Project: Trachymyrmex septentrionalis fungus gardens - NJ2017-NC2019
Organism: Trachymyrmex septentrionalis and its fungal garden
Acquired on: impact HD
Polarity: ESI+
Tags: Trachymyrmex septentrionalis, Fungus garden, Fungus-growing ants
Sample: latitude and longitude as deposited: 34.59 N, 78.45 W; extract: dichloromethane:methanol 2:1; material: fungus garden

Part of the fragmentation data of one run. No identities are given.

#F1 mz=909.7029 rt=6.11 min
456.3499;119
455.3473;408
438.3373;168
437.3357;401
411.3501;68
410.3424;312
409.3389;1000
391.3281;105
329.2377;59
249.1684;109
206.1421;81
205.1384;434
204.1627;96
203.1590;412
201.1439;85
189.1410;91
177.1413;87
163.1226;73

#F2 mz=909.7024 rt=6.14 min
456.3497;121
455.3462;403
438.3370;117
437.3349;444
411.3500;86
410.3417;312
409.3391;1000
391.3269;71
249.1671;116
205.1378;431
204.1626;74
203.1596;411
201.1427;85
191.1578;65
189.1417;77
177.1401;124
175.1250;74
163.1228;73

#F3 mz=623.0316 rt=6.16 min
623.0319;1000
558.0154;265
541.0065;102
540.0039;859
478.9835;35
477.9853;292
475.9895;180
457.9753;47
455.9831;149
415.9659;100
413.9692;105
393.9622;172
351.9495;64
331.9424;83
291.9264;38
289.9295;62
269.9220;39

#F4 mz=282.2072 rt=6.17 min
282.2069;1000
211.1154;99
210.1084;128
135.0714;48
134.0679;843

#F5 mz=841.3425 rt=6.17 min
560.2122;93
559.2089;110
518.1671;95
305.1056;83
293.1037;86
282.1111;141
281.1023;391
280.0948;95
279.0873;197
256.0873;172
255.0855;1000
253.0678;94
240.0583;142
238.0439;219
237.0733;83
184.0513;87
148.0226;94
147.0175;423

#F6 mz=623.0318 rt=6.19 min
623.0313;1000
621.2686;73
558.0139;284
541.0060;109
540.0032;875
478.9879;47
477.9849;321
475.9873;202
457.9782;51
455.9819;156
415.9658;102
413.9708;108
393.9632;185
353.9459;40
351.9494;60
331.9427;82
290.9146;38

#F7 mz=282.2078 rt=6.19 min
282.2074;1000
211.1140;128
210.1092;71
135.0714;88
134.0677;819

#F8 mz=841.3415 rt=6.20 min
561.2263;104
559.2107;130
520.1883;88
305.1029;94
295.1176;130
293.1049;191
282.1083;79
281.1035;295
280.0901;83
279.0863;201
256.0873;146
255.0853;1000
254.0757;96
253.0694;209
240.0610;111
238.0443;299
148.0223;83
147.0169;390

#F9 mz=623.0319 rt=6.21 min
623.0312;1000
558.0148;311
541.0058;99
540.0032;924
477.9852;369
475.9887;206
457.9783;50
455.9818;168
415.9652;133
413.9703;125
393.9632;208
373.9567;42
351.9512;71
333.9384;43
331.9427;110
329.9471;44
289.9297;61
269.9222;46

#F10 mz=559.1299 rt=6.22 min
559.1285;1000
358.0569;34
357.0606;82
356.0602;32
302.0460;25
301.0474;65
300.0485;46
299.0511;32
286.9901;48
285.9952;34
284.9967;35
267.1057;20
255.0831;24
227.0222;27
226.0251;24
225.0437;54
224.0454;64
223.0451;52

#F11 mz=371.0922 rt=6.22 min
368.4178;248
355.0557;100
303.0103;70
301.0469;62
300.0469;70
299.0493;307
286.9920;111
285.9959;168
284.9981;1000
283.0160;105
269.9655;67
268.9659;221
267.9839;97
266.9827;309
265.0074;59
167.0313;77
86.0597;93
73.0097;177

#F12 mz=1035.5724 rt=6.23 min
1035.5697;1000
1004.5713;121
1003.5784;414
1002.5750;656
971.5902;118
970.5825;318
969.5751;322
937.5823;147
936.5723;110
694.3677;141
637.2998;125
594.2741;121
593.2744;271
561.2665;268
545.2689;135
489.2057;200
260.1567;196
259.1535;315

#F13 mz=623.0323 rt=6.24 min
623.0315;1000
558.0145;301
541.0065;112
540.0035;939
478.9876;45
477.9846;383
475.9885;215
457.9767;56
455.9816;159
415.9651;127
413.9692;131
393.9623;229
373.9544;49
353.9445;44
351.9503;102
331.9424;122
289.9314;72
125.9619;45

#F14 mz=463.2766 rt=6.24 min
463.2764;1000
356.2169;86
355.2151;386

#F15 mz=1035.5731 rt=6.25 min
1035.5713;1000
1004.5837;164
1003.5766;321
1002.5742;625
970.5840;224
969.5796;284
937.5800;110
766.4288;112
733.4305;95
694.3621;114
676.3613;107
593.2725;156
561.2673;235
545.2706;112
489.2031;120
341.1102;101
260.1564;123
259.1535;261

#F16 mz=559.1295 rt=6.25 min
559.1277;1000
557.3455;44
556.4025;56
519.3063;47
518.1710;47
373.0931;51
357.0557;124
355.0620;45
301.0480;56
299.0529;73
286.9922;78
284.9931;58
267.1030;51
255.0857;66
225.0347;45
223.0460;82
210.0575;43
121.0727;41

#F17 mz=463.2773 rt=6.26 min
463.2767;1000
373.2257;15
356.2181;95
355.2148;372

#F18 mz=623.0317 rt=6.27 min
623.0322;1000
558.0146;284
541.0063;91
540.0045;806
478.9867;36
477.9849;316
475.9884;175
457.9780;55
455.9823;177
415.9653;104
413.9698;110
395.9567;40
393.9625;174
351.9510;64
331.9417;105
290.9137;36
289.9288;49
269.9224;42

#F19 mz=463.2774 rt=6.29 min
463.2777;1000
373.2278;20
357.2256;15
356.2184;84
355.2148;366

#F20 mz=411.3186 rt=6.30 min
411.3210;86
394.3106;62
393.3081;153
267.1611;40
215.1223;64
213.1078;72
192.0887;113
191.0850;958
175.0888;251
174.0756;118
173.0727;1000
147.0540;57
145.0738;48

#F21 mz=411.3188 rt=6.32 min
411.3180;82
394.3116;44
393.3077;117
215.1234;65
213.1116;76
192.0882;72
191.0844;724
187.0910;45
175.0888;179
174.0749;98
173.0726;1000
159.0943;49
149.0688;42
147.0534;47
145.0746;60

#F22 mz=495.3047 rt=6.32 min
495.3038;1000
493.3822;161
493.3253;26
493.2882;14
463.2758;18
451.3166;12
356.2192;61
355.2146;303
203.1574;28
201.1485;16
189.1433;55
147.0911;17
109.0704;13
95.0516;12

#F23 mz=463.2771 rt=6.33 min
461.3531;434
461.3188;328
460.4121;396
443.4275;193
442.4316;259
427.3469;351
426.3669;690
409.3264;215
358.2376;207
357.2330;862
355.2126;365
241.1804;230
205.1007;193
168.0410;1000
147.0915;339
145.0749;391
140.0431;931
95.0520;359

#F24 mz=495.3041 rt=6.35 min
495.3044;1000
493.3827;49
463.2733;12
356.2189;73
355.2150;297
189.1405;17

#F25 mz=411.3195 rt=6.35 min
411.3175;76
394.3105;56
393.3083;167
267.1590;60
241.1430;75
215.1216;80
213.1091;60
192.0890;164
191.0853;936
187.0877;63
175.0887;235
174.0764;84
173.0727;1000
158.0466;71
145.0748;66
135.0896;83
133.0731;62
107.0527;52

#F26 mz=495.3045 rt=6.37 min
495.3043;1000
493.3813;55
356.2170;74
355.2148;334
191.1583;18

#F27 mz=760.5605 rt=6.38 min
580.4897;305
562.4802;325
546.4868;271
429.3639;315
411.3559;335
308.2456;481
292.2503;202
291.2363;224
290.2331;498
278.2338;210
275.2232;292
274.2369;260
273.2067;328
272.2436;1000
261.2042;209
257.2118;352
138.0640;763
126.0612;373

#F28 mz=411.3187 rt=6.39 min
199.1233;321
191.0863;1000
183.0948;323
175.0899;486
173.0727;494
171.0925;370
169.0756;289
159.0900;437
149.1063;449
147.0898;321
145.0748;281
135.0894;264
133.0721;360
123.0862;378
109.0700;440
107.0522;269
93.0372;358
81.0319;509

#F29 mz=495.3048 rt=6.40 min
495.3043;1000
357.2251;19
356.2178;87
355.2147;378
203.1588;50
191.1579;58
189.1430;19
95.0506;16

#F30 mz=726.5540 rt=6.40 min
708.5439;117
547.4897;157
546.4865;454
529.4777;135
528.4733;415
336.2792;141
292.2490;253
276.2247;208
275.2237;765
274.2397;1000
272.2429;255
257.2101;556
245.2096;377
193.1730;212
159.0918;232
145.0739;368
135.0877;123
133.0730;123

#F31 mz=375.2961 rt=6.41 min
375.2960;1000
252.1673;109
251.1620;355
250.1535;547
249.1469;790
236.1356;110
235.1316;373
234.1225;125
223.1294;303
221.1152;156
211.1261;142
209.1131;273
208.1046;120
207.0957;120
197.1094;89
195.0957;235
158.0806;84
157.0763;245

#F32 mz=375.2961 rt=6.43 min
375.2965;1000
251.1612;448
250.1538;902
249.1471;861
236.1354;205
235.1308;824
234.1221;188
224.1343;117
223.1289;310
221.1133;141
211.1279;200
210.1176;123
209.1131;419
208.1050;171
207.0967;158
197.1098;141
195.0959;249
157.0754;358

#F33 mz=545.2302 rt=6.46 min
543.4005;57
543.3521;56
504.1921;132
503.1797;71
437.3348;77
303.1253;113
256.0901;238
255.0855;1000
253.0877;70
238.0442;80
237.0729;115
227.0878;59
227.0532;83
226.0435;71
209.0758;99
161.0338;68
145.0381;140
139.0117;227

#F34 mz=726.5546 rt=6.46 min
708.5400;197
547.4911;207
546.4869;379
530.4821;142
529.4814;158
528.4769;445
292.2496;340
276.2263;161
275.2220;787
274.2382;994
272.2433;179
260.1568;127
259.1529;1000
258.2154;141
257.2106;588
245.2093;319
145.0728;196
109.0683;126

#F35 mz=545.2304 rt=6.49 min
543.3591;62
504.1862;102
371.1160;57
303.1268;135
256.0893;131
255.0850;1000
253.0897;66
238.0784;52
238.0457;62
237.0757;113
227.0515;104
213.0355;69
209.0758;151
145.0380;168
139.0116;206
137.0320;81
133.0367;68
123.0151;64

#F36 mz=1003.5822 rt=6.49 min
1003.5820;1000
1001.5732;99
972.5900;105
971.5853;374
970.5825;708
968.5657;78
939.6017;89
938.5888;284
937.5888;351
734.4338;180
733.4277;122
694.3720;143
529.2756;117
515.2588;82
443.2335;87
271.1005;72
260.1563;142
259.1543;289

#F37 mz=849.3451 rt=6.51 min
849.3444;1000
321.0986;41
304.0908;119
303.0862;612
289.1016;26
288.0988;117
287.0897;26
255.0849;30
184.0507;26
170.0087;35
169.0016;79

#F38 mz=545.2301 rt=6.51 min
504.1912;171
503.1849;87
377.2210;121
303.1258;149
256.0891;261
255.0853;1000
253.0862;157
237.0745;155
227.0551;131
226.0450;117
209.0787;109
195.0593;83
149.0322;76
145.0383;167
139.0109;258
133.0358;141
131.0196;75
123.0134;88

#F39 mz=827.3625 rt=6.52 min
546.2330;49
545.2286;105
504.1895;79
303.1241;99
281.1011;64
256.0885;175
255.0851;1000
240.0584;40
237.0720;43
147.0173;48
139.0116;53

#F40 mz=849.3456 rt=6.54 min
849.3441;1000
321.0984;42
304.0908;106
303.0862;540
289.1018;43
288.0986;99
255.0845;49
184.0520;41
170.0095;43
169.0011;80
147.0184;28

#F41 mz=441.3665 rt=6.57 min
441.3668;1000
423.3566;34
288.2262;35
287.2233;131
235.1516;46
233.1723;68
215.1608;26
191.1573;58
189.1415;56
177.1407;43
175.1251;27
161.1073;25
149.1055;26
149.0692;56
135.0886;51
123.0864;25
121.0708;27
109.0695;33

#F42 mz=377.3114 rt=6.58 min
377.3121;757
375.2942;103
253.1792;112
252.1738;78
251.1622;59
249.1492;85
223.1301;81
209.1136;65
197.1095;82
195.0959;54
183.0930;113
171.0929;144
160.0956;124
159.0910;615
158.0785;147
157.0757;1000
149.1063;116
107.0521;74

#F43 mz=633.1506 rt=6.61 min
633.1498;1000
631.4574;49
630.2759;53
373.0908;32
361.0146;30
358.0590;64
357.0598;138
356.0612;95
355.0600;70
352.3837;34
301.0475;50
300.0511;34
299.0489;72
286.9954;44
284.9940;52
225.0264;49
224.0447;61
223.0454;85

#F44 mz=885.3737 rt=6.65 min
885.3745;1000
808.3286;197
807.3237;424
768.2951;287
767.2938;545
729.2729;63
690.2466;121
689.2457;311
650.2120;83
649.2119;263
571.1634;82
495.1284;71
455.0984;62
442.3716;126
441.3670;212
377.0459;98
119.0548;607
91.0193;108

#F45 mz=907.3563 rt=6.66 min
907.3548;1000
905.5991;15
904.5968;12
903.6188;19
887.6929;7
887.3905;14
886.3687;13
808.3170;8
515.1937;7
509.3642;8
479.4363;8
441.3683;8
401.3314;11
301.2081;9
259.1518;16
151.0458;7

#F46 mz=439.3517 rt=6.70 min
439.3511;1000
287.2244;133
233.1729;63
233.1348;42
215.1603;47
207.1552;62
191.1577;41
189.1414;84
175.1242;54
163.0877;38
149.1062;40
149.0694;108
137.1059;46
135.0885;51
133.0720;45
121.0711;44
109.0704;63
95.0516;53

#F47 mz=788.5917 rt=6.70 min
608.5248;333
590.5118;238
574.5179;342
556.5090;195
438.3536;211
308.2469;266
300.2768;988
292.2472;236
291.2192;231
290.2351;441
275.2231;361
274.2384;228
273.2081;299
257.2101;340
184.0505;417
156.0762;291
138.0633;1000
126.0618;265

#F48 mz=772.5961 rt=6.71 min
593.5324;163
592.5294;447
575.5230;225
574.5182;505
556.5073;135
310.2617;196
301.2782;223
300.2766;1000
292.2510;415
282.2640;115
280.2492;144
276.2262;127
275.2224;620
274.2381;315
257.2110;316
247.2240;122
245.2110;97
155.1171;106

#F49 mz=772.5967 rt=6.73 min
593.5309;166
592.5309;384
575.5217;210
574.5181;449
556.5069;170
310.2613;119
301.2809;188
300.2767;1000
293.2485;120
292.2503;513
282.2642;116
280.2499;139
276.2257;105
275.2228;547
274.2388;316
257.2108;257
247.2255;110
145.0745;89

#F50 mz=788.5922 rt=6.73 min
609.5261;212
608.5233;422
590.5146;230
574.5144;345
556.5070;222
308.2467;361
301.2809;193
300.2769;932
292.2488;236
291.2206;242
290.2347;584
275.2215;318
274.2381;377
273.2073;407
257.2102;391
156.0766;215
138.0636;1000
126.0619;217

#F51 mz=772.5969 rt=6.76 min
593.5330;204
592.5276;388
575.5209;203
574.5179;547
556.5065;166
310.2615;140
301.2802;214
300.2767;1000
293.2481;131
292.2505;480
282.2660;118
280.2500;165
276.2250;111
275.2243;614
274.2383;441
257.2101;297
247.2247;131
245.2103;125

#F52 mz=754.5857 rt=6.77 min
736.5758;197
575.5221;245
574.5165;630
558.5196;137
557.5119;210
556.5062;438
300.2769;239
292.2503;388
290.2354;139
276.2263;146
275.2225;989
274.2383;1000
257.2104;716
245.2092;466
193.1733;160
159.0923;185
145.0742;262
131.0569;157

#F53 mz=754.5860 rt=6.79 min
736.5715;180
575.5217;218
574.5168;529
557.5118;200
556.5070;434
300.2764;258
292.2491;356
276.2249;199
275.2228;852
274.2387;1000
258.2139;137
257.2098;631
245.2093;367
193.1728;120
159.0906;191
145.0743;259
109.0692;126
95.0520;125

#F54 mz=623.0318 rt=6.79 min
623.0313;1000
558.0145;239
541.0045;70
540.0034;747
478.9832;35
477.9840;262
475.9901;167
457.9774;42
455.9823;136
415.9653;101
413.9694;95
393.9631;154
351.9498;56
331.9419;100
329.9471;34
289.9295;39

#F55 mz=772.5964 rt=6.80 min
593.5332;153
592.5274;357
575.5220;228
574.5179;458
556.5079;137
420.3399;153
310.2625;146
301.2800;239
300.2773;1000
293.2512;136
292.2502;535
282.2632;141
280.2478;188
275.2227;533
274.2377;312
257.2103;266
245.2099;132
138.0636;183

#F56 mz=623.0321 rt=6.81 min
623.0313;1000
620.7059;44
558.0143;247
541.0056;91
540.0035;812
478.9797;35
477.9845;278
475.9901;161
457.9774;48
455.9827;141
415.9650;93
413.9694;99
393.9630;176
353.9466;37
351.9493;64
331.9433;94
291.9261;38
289.9309;43

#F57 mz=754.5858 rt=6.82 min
736.5759;184
575.5193;192
574.5167;561
558.5186;159
557.5098;223
556.5068;409
300.2768;257
292.2497;388
290.2338;138
276.2258;200
275.2230;963
274.2384;1000
257.2104;699
245.2093;444
193.1732;142
159.0915;137
145.0739;230
131.0567;142

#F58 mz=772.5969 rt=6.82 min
592.5287;235
590.5151;269
576.5253;166
574.5179;427
438.3532;201
420.3412;487
308.2465;164
301.2784;211
300.2769;1000
292.2498;451
291.2179;181
290.2355;307
276.2545;196
275.2234;412
274.2376;257
273.2065;165
257.2087;159
138.0636;481

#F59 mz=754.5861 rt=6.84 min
736.5718;124
575.5210;218
574.5181;507
558.5220;122
557.5110;188
556.5062;367
300.2777;204
292.2508;352
276.2276;169
275.2235;833
274.2386;1000
258.2134;165
257.2106;542
245.2095;276
193.1738;158
159.0913;155
145.0740;191
95.0513;103

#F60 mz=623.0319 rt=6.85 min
623.0317;1000
620.7059;46
558.0142;265
541.0059;86
540.0038;820
478.9854;41
477.9846;311
475.9890;167
457.9802;54
455.9834;151
415.9659;103
413.9688;122
393.9630;163
353.9453;38
351.9504;73
331.9425;86
289.9294;53
